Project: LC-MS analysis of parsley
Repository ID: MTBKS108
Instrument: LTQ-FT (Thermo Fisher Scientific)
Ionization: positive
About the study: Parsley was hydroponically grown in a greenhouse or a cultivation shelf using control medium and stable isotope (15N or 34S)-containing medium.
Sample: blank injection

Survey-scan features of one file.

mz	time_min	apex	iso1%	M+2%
324.2068	93.59	6.8e3	-	-
527.4281	93.59	6.3e3	-	-
789.8511	93.62	1.6e4	-	-
1382.1944	93.62	1.4e4	-	-
921.4877	93.62	9.8e3	-	-
415.2091	93.66	6.4e3	-	-
253.0859	93.69	1.1e4	-	-
325.2553	93.69	6.8e3	-	-
552.8710	93.73	9.9e3	-	-
552.8787	93.77	1.7e4	-	-
691.0805	93.77	8.5e3	-	-
965.8218	93.77	8.1e3	-	-
345.2818	93.77	7.8e3	-	-
354.3367	93.77	6.2e3	-	-
372.3467	93.77	5.7e3	-	-
1105.7848	93.80	9.0e3	-	-
371.1011	93.80	8.0e3	-	-
368.6065	93.80	7.9e3	-	-
482.8560	93.80	5.4e3	-	-
394.3288	93.87	8.8e3	-	-
810.5560	93.87	5.6e3	-	-
766.5317	93.94	6.6e3	-	-
745.5412	93.94	5.6e3	-	-
425.3053	93.97	9.8e3	-	-
460.7454	93.97	9.0e3	-	-
368.5990	93.97	7.8e3	-	-
614.3472	93.97	5.8e3	-	-
282.2791	94.01	1.5e4	-	-
253.0859	94.01	1.1e4	-	-
480.7056	94.01	7.1e3	-	-
518.7129	94.01	6.3e3	-	-
328.2747	94.04	1.8e4	-	-
789.8243	94.04	1.6e4	-	-
921.4558	94.04	1.1e4	-	-
198.1850	94.04	6.1e3	-	-
512.2728	94.04	5.3e3	-	-
325.2557	94.08	6.8e3	-	-
611.9519	94.08	5.7e3	-	-
502.6084	94.12	1.1e4	-	-
747.8652	94.12	5.3e3	-	-
